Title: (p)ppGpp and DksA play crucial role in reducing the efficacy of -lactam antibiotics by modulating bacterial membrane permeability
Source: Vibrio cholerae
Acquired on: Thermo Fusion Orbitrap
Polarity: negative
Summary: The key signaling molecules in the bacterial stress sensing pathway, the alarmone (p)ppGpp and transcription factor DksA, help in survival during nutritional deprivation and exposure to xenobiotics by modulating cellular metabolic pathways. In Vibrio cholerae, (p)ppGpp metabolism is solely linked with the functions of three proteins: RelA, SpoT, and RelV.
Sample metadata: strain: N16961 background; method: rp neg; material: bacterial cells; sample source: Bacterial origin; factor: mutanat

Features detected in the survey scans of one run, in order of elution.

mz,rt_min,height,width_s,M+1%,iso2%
365.8879,6.93,3.8e3,19,-,-
112.0232,6.93,3.7e3,16,-,-
498.9160,6.93,3.6e3,48,-,-
330.8995,6.93,3.3e3,14,-,-
201.0768,6.93,3.1e3,14,-,-
112.9707,6.93,3.1e3,19,-,-
301.1407,6.96,1.3e4,7,-,-
169.0869,6.96,5.4e3,25,-,-
885.3706,6.96,4.7e3,7,-,-
544.8619,6.96,4.2e3,9,-,-
198.9364,6.96,4.0e3,21,-,-
184.9503,6.96,2.9e3,14,-,-
516.2678,6.99,1.7e4,7,-,-
91.2349,6.99,5.9e3,14,-,-
673.3154,6.99,5.0e3,9,-,-
475.8375,6.99,3.8e3,19,-,-
388.8740,6.99,3.4e3,9,-,-
396.9213,7.02,3.0e3,12,-,-
102.0276,7.02,2.8e3,12,-,-
230.9559,7.05,2.1e4,248,-,-
143.1076,7.05,5.2e3,48,-,-
147.9700,7.05,5.2e3,161,-,-
507.8759,7.05,4.7e3,23,-,-
306.9244,7.05,3.4e3,76,-,-
165.0192,7.08,2.1e4,18,-,-
219.9516,7.08,7.2e3,236,-,-
237.9304,7.08,4.6e3,14,-,-
456.8615,7.08,4.2e3,57,-,-
177.0404,7.08,3.7e3,35,-,-
150.9467,7.08,3.2e3,18,-,-
212.9793,7.11,1.4e4,42,-,-
177.9570,7.11,1.3e4,241,-,-
181.9174,7.11,9.5e3,126,-,-
135.0311,7.11,6.3e3,147,-,-
174.8287,7.11,4.5e3,35,-,-
233.8612,7.11,4.4e3,30,-,-
438.8740,7.11,4.3e3,53,-,-
361.8724,7.11,3.3e3,9,-,-
330.2037,7.13,2.0e4,11,-,-
158.0822,7.13,1.8e4,44,-,-
154.0144,7.13,1.4e4,41,-,-
144.0665,7.13,1.3e4,460,-,-
255.0889,7.13,1.3e4,7,-,-
349.9122,7.13,5.7e3,113,-,-
163.9287,7.13,5.4e3,14,-,-
222.9495,7.13,4.6e3,18,-,-
221.0043,7.13,4.0e3,23,-,-
169.0505,7.13,3.7e3,25,-,-
464.8790,7.13,3.6e3,12,-,-
384.2506,7.16,2.7e4,7,-,-
374.2217,7.16,1.9e4,7,-,-
91.0144,7.16,1.7e4,39,-,-
572.2476,7.16,8.9e3,7,-,-
508.8766,7.16,5.8e3,51,-,-
417.8998,7.16,5.0e3,92,-,-
416.8470,7.16,3.8e3,62,-,-
140.9860,7.19,1.8e4,229,-,-
709.3587,7.19,1.3e4,11,59,-
146.9875,7.19,4.5e3,7,-,-
656.8855,7.19,3.8e3,25,-,-
160.8437,7.19,3.2e3,25,-,-
200.9195,7.19,2.8e3,9,-,-
544.8621,7.22,4.4e3,18,-,-
456.8786,7.22,3.8e3,19,-,-
209.8339,7.22,3.5e3,16,-,-
131.0712,7.25,2.3e4,23,-,-
172.0978,7.25,1.7e4,7,-,-
536.8843,7.25,5.1e3,23,-,-
339.8778,7.25,3.5e3,16,-,-
250.1450,7.25,3.3e3,21,-,-
452.8501,7.25,3.2e3,12,-,-
149.0030,7.25,3.1e3,21,-,-
164.9272,7.28,2.8e4,307,-,-
277.1559,7.28,2.7e4,11,-,-
168.9893,7.28,2.5e4,96,-,-
114.9896,7.28,9.3e3,27,-,-
215.0926,7.28,5.0e3,27,-,-
385.9390,7.28,4.2e3,23,-,-
174.8286,7.28,3.0e3,9,-,-
167.0349,7.31,9.3e3,12,-,-
248.8872,7.31,4.3e3,53,-,-
378.1673,7.34,1.3e4,11,-,-
143.0712,7.34,1.3e4,349,-,-
204.9246,7.34,6.8e3,96,-,-
91.2350,7.34,5.9e3,28,-,-
299.0161,7.34,4.6e3,32,-,-
254.9392,7.34,4.3e3,43,-,-
159.9863,7.34,4.0e3,44,-,-
289.9344,7.34,3.9e3,32,-,-
112.0232,7.34,3.8e3,32,-,-
91.0137,7.37,1.7e4,12,-,-
678.8323,7.37,9.9e3,7,-,-
332.9221,7.37,9.1e3,144,-,-
187.0612,7.37,7.6e3,21,-,-
232.9350,7.37,4.5e3,34,-,-
159.9818,7.37,3.8e3,14,-,-
184.9504,7.37,3.4e3,23,-,-
328.2244,7.40,1.7e4,11,-,-
231.9436,7.40,1.3e4,177,-,-
758.8931,7.40,1.1e4,9,96,-
243.9470,7.40,5.6e3,112,-,-
73.0293,7.40,3.8e3,9,-,-
143.9354,7.40,3.0e3,11,-,-
200.9978,7.43,6.5e3,51,-,-
149.0243,7.43,5.2e3,99,-,-
248.9993,7.43,4.3e3,14,-,-
148.9701,7.46,2.2e4,284,-,-
186.1135,7.46,1.3e4,7,-,-
236.9294,7.46,4.9e3,11,-,-
512.8784,7.46,3.4e3,14,-,-
154.9741,7.49,3.0e4,158,-,-
204.9567,7.49,1.2e4,140,-,-
470.3353,7.49,7.8e3,11,-,-
401.8525,7.49,5.1e3,39,-,-
237.0357,7.49,4.2e3,18,-,-
277.1559,7.52,7.0e3,7,-,-
90.7736,7.52,6.5e3,34,-,-
272.9122,7.52,4.2e3,67,-,-
165.0556,7.55,1.1e4,5,-,-
343.8938,7.55,8.6e3,161,-,-
485.8871,7.55,5.4e3,81,-,-
218.9635,7.55,4.2e3,19,-,-
90.9929,7.58,1.9e4,48,-,-
191.0137,7.58,1.0e4,64,-,-
179.0349,7.58,9.8e3,19,-,-
90.9958,7.58,9.3e3,41,-,-
192.9589,7.58,6.7e3,69,-,-
276.9240,7.58,6.4e3,74,-,-
214.9534,7.58,6.2e3,117,-,-
146.9828,7.58,6.2e3,78,-,-
146.9441,7.58,5.2e3,30,-,-
181.9765,7.58,3.3e3,12,-,-
358.1986,7.61,2.2e4,7,-,-
207.0049,7.61,6.0e3,23,-,-
230.9000,7.61,5.3e3,27,-,-
329.8492,7.61,4.8e3,16,-,-
548.8738,7.61,4.7e3,28,-,-
210.9497,7.61,4.2e3,18,-,-
172.8320,7.61,4.2e3,62,-,-
576.8639,7.64,6.6e3,44,-,-
521.8548,7.64,6.5e3,67,-,-
315.8777,7.64,4.3e3,16,-,-
167.0349,7.64,3.4e3,12,-,-
218.9824,7.64,3.2e3,14,-,-
188.9980,7.67,1.1e4,85,-,-
644.8514,7.67,6.0e3,37,-,-
297.0168,7.67,5.2e3,21,-,-
150.9987,7.67,4.3e3,37,-,-
260.0600,7.70,3.5e4,7,-,-
126.8808,7.70,5.1e3,62,-,-
381.8682,7.70,4.6e3,46,-,-
656.8855,7.70,4.2e3,19,-,-
553.8744,7.70,4.1e3,16,-,-
248.8873,7.70,3.7e3,16,-,-
182.9886,7.72,3.3e4,67,-,-
350.9285,7.72,1.8e4,183,-,-
228.9941,7.72,1.2e4,50,-,-
199.0976,7.72,6.9e3,46,-,-
245.9844,7.72,6.8e3,55,-,-
547.8569,7.72,6.2e3,19,-,-
155.0712,7.72,4.8e3,57,-,-
219.0306,7.75,1.4e4,11,-,-
412.8990,7.75,9.9e3,101,-,-
233.0025,7.75,7.3e3,28,-,-
325.9883,7.75,6.5e3,46,-,-
264.9917,7.75,5.9e3,25,-,-
227.9668,7.75,5.6e3,149,-,-
195.0639,7.78,2.1e4,7,-,-
199.0435,7.78,1.3e4,7,-,-
135.0450,7.78,6.3e3,37,-,-
236.9296,7.78,5.2e3,27,-,-
178.9937,7.78,5.1e3,57,-,-
444.8912,7.78,4.2e3,37,-,-
138.0195,7.81,3.4e4,11,-,-
851.4006,7.81,3.0e4,7,-,-
497.3347,7.81,2.0e4,7,-,-
387.1147,7.81,9.0e3,110,-,-
392.1831,7.81,9.0e3,7,-,-
207.0049,7.81,8.7e3,12,-,-
172.9578,7.81,8.0e3,101,-,-
554.8908,7.81,5.8e3,90,-,-
424.9117,7.81,5.0e3,55,-,-
151.0399,7.81,4.6e3,85,-,-
661.7874,7.84,3.4e4,5,77,-
157.0869,7.84,1.5e4,19,-,-
146.9875,7.84,6.6e3,37,-,-
222.9836,7.84,5.4e3,55,-,-
379.9222,7.84,4.7e3,12,-,-
544.8621,7.84,4.7e3,16,-,-
174.8290,7.84,4.2e3,21,-,-
342.2400,7.87,1.9e4,7,-,-
285.0006,7.87,1.0e4,71,-,-
245.9889,7.87,6.1e3,35,-,-
307.8907,7.87,5.4e3,11,-,-
348.8594,7.87,5.2e3,32,-,-
248.9220,7.87,5.1e3,12,-,-
208.9366,7.90,1.5e4,103,-,-
127.0763,7.90,1.4e4,7,-,-
90.7729,7.90,7.5e3,73,-,-
212.9982,7.90,6.3e3,32,-,-
258.0985,7.90,5.9e3,7,-,-
198.9999,7.93,1.8e4,23,-,-
175.0975,7.93,1.4e4,7,-,-
147.9628,7.93,1.2e4,254,-,-
254.9899,7.93,9.7e3,73,-,-
299.0162,7.93,7.0e3,34,-,-
343.9789,7.93,6.3e3,51,-,-
476.8745,7.93,5.4e3,48,-,-
201.1132,7.93,4.4e3,12,-,-
126.9791,7.93,4.3e3,18,-,-
130.9835,7.96,1.7e4,273,-,-
267.0100,7.96,5.9e3,62,-,-
269.1033,7.99,2.0e4,7,-,-
185.0819,7.99,1.2e4,67,-,-
113.0606,7.99,6.5e3,314,-,-
456.8616,7.99,5.7e3,9,-,-
182.8966,7.99,5.7e3,220,-,-
656.8851,7.99,5.3e3,12,-,-
355.0037,7.99,5.0e3,35,-,-
357.9944,7.99,3.7e3,12,-,-
173.0031,8.02,1.1e4,34,-,-
242.9899,8.02,8.6e3,53,-,-
224.9992,8.02,8.1e3,53,-,-
372.9942,8.02,5.9e3,21,-,-
349.9122,8.02,5.3e3,21,-,-
234.9119,8.02,5.1e3,43,-,-
223.0200,8.05,2.0e4,55,-,-
221.0043,8.05,1.4e4,59,-,-
331.0225,8.05,7.7e3,64,-,-
169.0082,8.05,7.6e3,19,-,-
324.0126,8.05,7.0e3,14,-,-
260.9804,8.05,6.2e3,14,-,-
548.8739,8.05,4.9e3,7,-,-
152.9968,8.08,1.7e4,12,-,-
216.9930,8.08,1.3e4,18,-,-
480.8863,8.08,7.3e3,76,-,-
400.9095,8.08,7.2e3,81,-,-
316.0062,8.08,5.8e3,18,-,-
310.9963,8.08,5.7e3,12,-,-
142.9960,8.08,4.8e3,16,-,-
548.2002,8.11,2.9e4,5,-,-
153.0556,8.11,1.8e4,7,-,-
507.1863,8.11,1.8e4,7,-,-
193.0093,8.11,9.0e3,37,-,-
344.9115,8.11,6.2e3,138,-,-
205.0294,8.11,5.6e3,64,-,-
289.0120,8.14,1.0e4,71,-,-
162.9987,8.14,1.0e4,126,-,-
257.0055,8.14,9.5e3,60,-,-
211.0000,8.17,2.6e4,66,-,-
286.9963,8.17,2.1e4,62,-,-
294.9822,8.17,2.1e4,11,-,-
269.0056,8.17,9.0e3,83,-,-
361.9695,8.17,6.4e3,12,-,-
317.0069,8.20,1.2e4,74,-,-
292.0064,8.20,1.1e4,66,-,-
277.9951,8.20,9.8e3,53,-,-
530.8665,8.20,7.6e3,149,-,-
363.0288,8.20,7.3e3,78,-,-
320.9817,8.20,6.4e3,11,-,-
598.8542,8.20,5.8e3,80,-,-
275.0160,8.20,5.8e3,18,-,-
213.0156,8.23,7.9e3,30,-,-
193.0506,8.23,7.9e3,9,-,-
248.9794,8.23,6.5e3,14,-,-
382.9985,8.23,6.5e3,11,-,-
90.0276,8.23,4.1e3,14,-,-
91.0144,8.26,1.6e4,16,-,-
287.0325,8.26,1.6e4,66,-,-
302.9912,8.26,9.9e3,62,-,-
486.9034,8.26,8.8e3,129,-,-
316.8748,8.26,8.1e3,41,-,-
440.8893,8.26,7.9e3,69,-,-
260.0046,8.26,7.8e3,57,-,-
321.9969,8.26,7.4e3,23,-,-
224.9792,8.26,6.4e3,43,-,-
286.9762,8.26,6.1e3,12,-,-
146.9873,8.26,5.1e3,23,-,-
305.0231,8.29,3.5e4,80,-,-
90.9932,8.29,1.5e4,59,-,-
531.8837,8.29,1.5e4,105,-,-
271.0213,8.29,6.8e3,21,-,-
305.0068,8.29,6.2e3,7,-,-
169.0869,8.29,5.9e3,30,-,-
170.9874,8.32,1.5e4,50,-,-
196.9843,8.32,1.0e4,62,-,-
372.9017,8.32,7.8e3,66,-,-
508.8766,8.32,7.2e3,48,-,-
148.9186,8.32,6.1e3,9,-,-
236.9993,8.32,5.9e3,90,-,-
208.9843,8.35,2.1e4,27,-,-
334.9975,8.35,1.5e4,69,-,-
291.9864,8.35,1.3e4,18,-,-
261.0167,8.35,1.2e4,32,-,-
168.0301,8.35,1.1e4,16,-,-
393.9757,8.35,7.2e3,20,-,-
201.1133,8.35,5.6e3,18,-,-
309.9969,8.37,3.1e4,25,-,-
293.0068,8.37,2.7e4,25,-,-
301.0120,8.37,1.4e4,82,-,-
243.1240,8.37,1.3e4,7,-,-
282.9779,8.37,1.0e4,21,-,-
142.9924,8.37,7.6e3,67,-,-
154.9327,8.37,6.7e3,76,-,-
187.9344,8.37,5.8e3,60,-,-
206.9887,8.40,3.7e4,14,-,-
236.9793,8.40,1.4e4,57,-,-
205.0094,8.40,1.2e4,67,-,-
324.0125,8.40,6.9e3,18,-,-
303.0272,8.40,6.2e3,20,-,-
146.9828,8.40,5.6e3,12,-,-
224.9957,8.43,3.4e4,41,-,-
233.1548,8.43,1.1e4,247,-,-
91.0115,8.43,1.1e4,53,-,-
277.0093,8.43,8.6e3,28,-,-
274.9962,8.46,2.4e4,39,-,-
349.0131,8.46,1.5e4,73,-,-
337.0131,8.46,9.4e3,39,-,-
264.9346,8.46,8.4e3,172,-,-
315.8777,8.46,5.7e3,20,-,-
175.9687,8.49,1.8e4,257,-,-
272.9806,8.49,1.2e4,35,-,-
311.9438,8.49,1.2e4,105,-,-
411.8813,8.49,1.1e4,55,-,-
354.0030,8.49,9.9e3,41,-,-
437.0068,8.49,7.7e3,28,-,-
343.0025,8.49,7.0e3,32,-,-
329.0067,8.49,6.5e3,11,-,-
159.1025,8.49,5.9e3,11,-,-
121.9439,8.52,3.5e4,252,-,-
268.9852,8.52,3.5e4,34,-,-
204.9894,8.52,2.2e4,34,-,-
319.0387,8.52,1.9e4,64,-,-
255.0263,8.52,1.9e4,83,-,-
360.2394,8.52,1.8e4,11,-,-
186.9988,8.52,1.5e4,44,-,-
352.9881,8.52,1.2e4,62,-,-
315.0276,8.52,1.1e4,51,-,-
102.9486,8.52,5.9e3,18,-,-
319.0025,8.55,2.9e4,57,-,-
307.0027,8.55,2.1e4,34,-,-
365.0245,8.55,1.5e4,55,-,-
207.0050,8.55,1.4e4,69,-,-
159.9792,8.55,1.4e4,183,-,-
327.9920,8.55,9.3e3,14,-,-
599.8712,8.55,9.3e3,89,-,-
154.9924,8.55,9.1e3,39,-,-
198.9227,8.55,8.1e3,94,-,-
197.8898,8.55,7.6e3,9,-,-
199.0976,8.55,7.3e3,9,-,-
267.0263,8.55,6.1e3,20,-,-
336.9932,8.58,3.5e4,59,-,-
306.9823,8.58,3.5e4,28,-,-
446.9060,8.58,3.2e4,126,-,-
304.9868,8.58,3.1e4,57,-,-
447.1300,8.58,2.3e4,7,-,-
582.8810,8.58,1.7e4,133,-,-
371.9935,8.58,1.0e4,28,-,-
334.9775,8.58,9.4e3,12,-,-
344.9115,8.58,8.5e3,14,-,-
395.0349,8.58,8.1e3,37,-,-
216.9894,8.58,7.6e3,16,-,-
281.0056,8.58,7.5e3,51,-,-
351.0088,8.61,3.8e4,52,-,-
300.9915,8.61,3.6e4,28,-,-
288.9918,8.61,3.1e4,68,-,-
257.0020,8.61,2.4e4,43,-,-
190.9937,8.61,2.2e4,34,-,-
333.0182,8.61,2.1e4,69,-,-
463.8962,8.61,1.8e4,133,-,-
174.9987,8.61,1.7e4,16,-,-
243.0062,8.61,1.3e4,69,-,-
379.9312,8.61,1.3e4,115,-,-
239.0113,8.61,8.0e3,37,-,-
248.9794,8.61,7.9e3,9,-,-
453.8675,8.61,7.3e3,78,-,-
521.8549,8.61,6.8e3,12,-,-
459.0110,8.61,6.6e3,14,-,-
223.0000,8.64,3.8e4,59,-,-
259.9339,8.64,3.2e4,224,-,-
271.0012,8.64,2.5e4,80,-,-
152.0352,8.64,2.0e4,7,-,-
321.0183,8.64,2.0e4,37,-,-
236.9957,8.64,2.0e4,60,-,-
215.9218,8.64,2.0e4,107,-,-
253.0106,8.64,1.5e4,67,-,-
195.0050,8.64,1.4e4,20,-,-
233.0044,8.64,1.4e4,43,-,-
342.0082,8.64,1.3e4,34,-,-
309.0143,8.64,1.2e4,27,-,-
113.9260,8.64,7.9e3,66,-,-
595.8599,8.64,7.6e3,14,-,-
383.0150,8.67,3.0e4,55,-,-
537.9005,8.67,2.1e4,94,-,-
351.0450,8.67,1.9e4,44,-,-
166.9243,8.67,1.1e4,151,-,-
454.9974,8.67,9.5e3,21,-,-
284.9805,8.67,8.9e3,60,-,-
386.0091,8.67,8.3e3,27,-,-
299.0325,8.67,7.7e3,30,-,-
